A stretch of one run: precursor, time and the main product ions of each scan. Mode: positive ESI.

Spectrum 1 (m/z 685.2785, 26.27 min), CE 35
520.347   100%.

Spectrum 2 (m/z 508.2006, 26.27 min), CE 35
166.068   100%, 167.079   69%, 283.231   6%, 326.172   6%, 329.193   6%, 343.991   5%, 346.849   6%, 490.180   10%, 491.078   27%, 493.043   12%.

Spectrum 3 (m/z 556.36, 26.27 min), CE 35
166.088   4%, 244.114   17%, 301.160   9%, 336.681   18%, 373.102   5%, 388.452   15%, 391.033   81%, 392.247   11%, 411.726   9%, 424.160   100%, 446.539   33%, 466.181   13%, 468.524   6%, 520.085   17%, 529.863   14%, 537.954   42%, 538.576   28%, 539.441   5%.

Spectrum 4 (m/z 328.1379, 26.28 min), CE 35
310.130   100%.

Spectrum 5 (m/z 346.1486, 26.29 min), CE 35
120.079   10%, 166.063   100%, 262.160   6%, 263.204   7%, 328.282   7%.

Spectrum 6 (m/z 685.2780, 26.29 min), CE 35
520.258   100%, 667.204   4%.

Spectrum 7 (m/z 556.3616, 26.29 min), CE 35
209.165   13%, 211.207   6%, 260.085   4%, 319.020   7%, 330.889   7%, 339.254   8%, 373.272   6%, 375.465   15%, 377.414   16%, 390.065   12%, 391.006   46%, 394.039   16%, 395.400   4%, 405.241   10%, 406.226   24%, 424.220   100%, 456.128   7%, 472.327   5%, 487.192   13%, 494.693   5%, 520.481   9%, 527.992   5%, 538.325   79%, 539.239   9%, 540.260   8%, 546.894   15%.

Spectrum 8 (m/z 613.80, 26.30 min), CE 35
295.042   22%, 310.160   9%, 355.197   15%, 415.222   4%, 433.454   27%, 434.200   35%, 437.287   18%, 448.386   11%, 451.258   8%, 468.310   14%, 484.408   14%, 488.293   22%, 493.232   6%, 524.087   11%, 527.298   13%, 530.357   28%, 533.400   42%, 555.346   40%, 560.398   56%, 567.313   6%, 577.739   5%, 595.293   100%, 596.440   57%, 604.158   25%.

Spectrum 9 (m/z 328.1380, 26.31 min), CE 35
310.160   100%.

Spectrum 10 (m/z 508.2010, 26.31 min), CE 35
166.064   100%, 345.858   8%, 490.086   13%.

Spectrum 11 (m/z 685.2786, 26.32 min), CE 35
520.242   100%.

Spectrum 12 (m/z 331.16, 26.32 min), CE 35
166.002   51%, 311.120   12%, 313.156   100%.

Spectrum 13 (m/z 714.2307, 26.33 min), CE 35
384.128   8%, 389.358   8%, 534.382   8%, 547.893   6%, 549.139   100%, 552.412   6%, 592.053   5%, 641.353   5%, 659.815   7%, 677.541   8%, 678.195   5%, 696.247   18%.

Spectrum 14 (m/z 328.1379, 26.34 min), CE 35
310.215   100%.

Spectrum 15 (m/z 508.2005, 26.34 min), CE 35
165.982   100%, 328.038   5%, 490.002   10%.

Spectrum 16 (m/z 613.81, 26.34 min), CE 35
355.104   19%, 356.150   15%, 385.278   16%, 408.059   11%, 430.402   45%, 433.303   77%, 434.208   47%, 447.497   29%, 448.175   43%, 449.362   11%, 450.365   45%, 452.231   79%, 455.391   33%, 469.413   14%, 484.291   29%, 493.531   14%, 511.077   14%, 513.255   18%, 519.227   14%, 524.320   54%, 549.521   26%, 559.229   74%, 560.314   12%, 577.319   10%, 595.018   39%, 596.405   100%, 604.964   38%, 605.608   25%.

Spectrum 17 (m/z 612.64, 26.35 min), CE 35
327.001   12%, 348.837   11%, 414.406   29%, 429.022   13%, 446.216   11%, 447.402   25%, 449.753   18%, 450.433   11%, 462.990   18%, 468.473   12%, 486.431   16%, 501.537   13%, 513.710   34%, 517.422   29%, 576.178   6%, 594.500   100%, 595.174   25%.

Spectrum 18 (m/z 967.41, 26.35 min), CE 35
624.060   52%, 794.938   17%, 849.310   12%, 921.708   29%, 949.403   100%.

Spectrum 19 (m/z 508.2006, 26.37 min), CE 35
166.072   100%, 489.972   16%.

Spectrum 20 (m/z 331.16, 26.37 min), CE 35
119.975   5%, 166.080   100%, 313.215   65%.

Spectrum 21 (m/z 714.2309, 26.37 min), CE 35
337.225   8%, 385.027   5%, 477.575   13%, 497.281   9%, 518.780   10%, 534.561   23%, 549.202   100%, 631.184   12%, 695.636   14%, 697.550   7%.

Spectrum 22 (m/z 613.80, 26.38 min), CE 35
385.134   39%, 390.042   16%, 416.273   12%, 431.382   14%, 452.543   7%, 484.104   29%, 502.285   29%, 514.426   5%, 517.501   7%, 523.234   16%, 530.226   18%, 565.231   11%, 566.552   15%, 577.456   7%, 595.103   100%, 596.392   30%.

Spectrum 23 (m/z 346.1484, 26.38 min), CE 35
120.030   10%, 120.954   9%, 166.081   94%, 167.061   100%, 263.214   11%, 286.916   4%, 311.308   8%, 319.220   5%, 329.194   21%.

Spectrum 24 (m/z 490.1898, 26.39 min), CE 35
166.109   51%, 310.193   51%, 328.043   38%, 454.299   5%, 472.252   100%.

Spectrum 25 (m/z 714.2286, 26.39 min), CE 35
549.068   100%, 686.873   6%, 696.421   17%.

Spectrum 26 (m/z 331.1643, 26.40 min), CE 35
166.050   57%, 311.227   9%, 313.160   100%.

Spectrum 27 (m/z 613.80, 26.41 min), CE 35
292.056   9%, 306.176   8%, 317.201   11%, 345.285   7%, 355.122   21%, 409.762   9%, 430.169   21%, 433.230   22%, 434.098   33%, 446.208   17%, 448.355   24%, 465.731   14%, 475.382   9%, 482.123   10%, 484.191   18%, 485.235   9%, 493.454   19%, 522.303   8%, 529.239   9%, 544.538   9%, 545.338   7%, 559.564   10%, 565.797   7%, 567.400   8%, 574.014   19%, 586.283   19%, 595.346   100%, 596.348   26%.

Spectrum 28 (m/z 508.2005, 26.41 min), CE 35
165.901   100%, 166.910   83%, 321.071   4%, 347.188   18%, 424.251   6%, 425.261   5%, 473.443   6%, 491.151   28%.

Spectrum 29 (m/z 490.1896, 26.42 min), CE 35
166.007   49%, 310.134   72%, 328.126   35%, 454.156   5%, 472.179   100%.

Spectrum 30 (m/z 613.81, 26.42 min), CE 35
288.312   12%, 306.981   22%, 327.078   23%, 347.118   20%, 414.359   18%, 433.347   10%, 446.203   32%, 448.302   23%, 451.849   19%, 469.455   19%, 489.019   8%, 505.101   73%, 508.202   11%, 512.256   29%, 553.593   19%, 560.565   13%, 569.386   12%, 595.765   100%, 596.509   52%.

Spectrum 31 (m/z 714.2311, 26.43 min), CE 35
254.220   15%, 339.260   9%, 368.870   8%, 496.552   15%, 521.978   8%, 524.618   5%, 549.568   100%, 550.212   90%, 551.078   10%, 552.159   60%, 617.137   11%, 625.169   46%, 632.075   36%, 661.385   11%, 668.658   30%, 679.693   5%, 688.608   32%, 696.256   6%, 697.169   18%, 698.360   6%.

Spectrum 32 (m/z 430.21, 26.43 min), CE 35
166.008   100%, 384.063   6%.

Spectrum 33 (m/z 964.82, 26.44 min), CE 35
450.320   22%, 478.271   49%, 759.240   64%, 798.143   46%, 799.246   100%, 802.864   87%, 938.081   84%, 946.556   20%, 948.469   95%, 956.547   75%.

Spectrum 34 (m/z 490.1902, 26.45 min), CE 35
166.003   55%, 310.206   70%, 328.170   43%, 454.290   11%, 472.191   100%.

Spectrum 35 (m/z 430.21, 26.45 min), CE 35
166.027   100%, 383.975   5%, 412.058   5%.

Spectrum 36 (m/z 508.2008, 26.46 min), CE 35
165.974   100%, 167.047   73%, 329.172   8%, 455.305   5%, 472.886   5%, 491.039   43%.

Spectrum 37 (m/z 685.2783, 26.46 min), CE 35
520.272   42%, 521.235   100%.

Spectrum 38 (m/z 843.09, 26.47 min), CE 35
353.172   68%, 497.263   27%, 555.626   23%, 677.481   23%, 678.317   69%, 695.447   35%, 696.365   40%, 751.100   77%, 770.403   100%.

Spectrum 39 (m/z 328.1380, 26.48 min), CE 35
311.153   100%.

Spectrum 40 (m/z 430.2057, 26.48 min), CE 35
166.065   100%.

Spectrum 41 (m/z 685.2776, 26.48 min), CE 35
520.213   36%, 521.216   100%, 668.446   5%.

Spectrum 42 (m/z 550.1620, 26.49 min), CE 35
385.136   100%.

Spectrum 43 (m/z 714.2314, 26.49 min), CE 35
243.256   8%, 372.140   7%, 385.805   6%, 418.209   6%, 430.949   10%, 459.178   6%, 522.935   15%, 535.372   12%, 549.267   69%, 550.278   100%, 552.367   7%, 586.740   4%, 617.389   13%, 635.612   7%, 667.750   8%, 669.161   6%, 679.689   27%, 684.064   15%, 688.079   26%, 696.094   42%, 696.782   12%, 698.346   12%.

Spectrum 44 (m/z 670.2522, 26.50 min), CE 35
271.069   9%, 288.891   15%, 307.087   7%, 325.070   100%, 328.007   5%, 486.847   11%, 490.136   12%, 505.217   7%, 507.985   59%, 578.786   6%, 610.601   5%, 634.298   4%, 652.131   20%.

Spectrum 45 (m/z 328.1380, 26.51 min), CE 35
311.180   100%.

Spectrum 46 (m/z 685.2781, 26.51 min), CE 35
520.325   31%, 521.247   100%.

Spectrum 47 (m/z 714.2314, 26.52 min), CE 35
269.991   4%, 353.017   4%, 549.407   24%, 550.168   100%, 551.411   8%, 552.401   7%, 553.218   8%, 661.473   9%, 671.572   6%, 679.493   9%, 697.499   16%, 698.531   14%.

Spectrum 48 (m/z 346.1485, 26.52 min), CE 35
166.070   39%, 166.965   89%, 185.104   12%, 197.990   6%, 201.105   38%, 203.018   7%, 213.146   8%, 215.033   6%, 215.897   8%, 243.220   6%, 244.090   8%, 245.126   8%, 256.961   8%, 262.212   17%, 263.096   51%, 276.147   5%, 280.861   5%, 285.257   9%, 286.334   8%, 287.086   15%, 298.903   8%, 303.302   11%, 307.162   7%, 311.273   25%, 317.242   6%, 319.154   11%, 329.150   100%, 338.031   14%.

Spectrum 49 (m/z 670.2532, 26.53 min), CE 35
270.962   7%, 288.959   12%, 307.009   5%, 324.931   100%, 328.005   15%, 343.041   7%, 345.343   4%, 486.793   9%, 489.845   7%, 504.950   8%, 507.991   57%, 652.322   17%.

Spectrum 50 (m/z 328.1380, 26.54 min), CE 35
311.144   100%.

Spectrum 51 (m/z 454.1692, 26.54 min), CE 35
165.979   100%, 270.943   13%, 289.054   14%, 328.151   6%, 436.281   8%.

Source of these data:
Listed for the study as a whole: food metagenome, blank sample
Instrument: LTQ-FT (Thermo Fisher Scientific)
Sample: organism: food metagenome; food: Honey
Data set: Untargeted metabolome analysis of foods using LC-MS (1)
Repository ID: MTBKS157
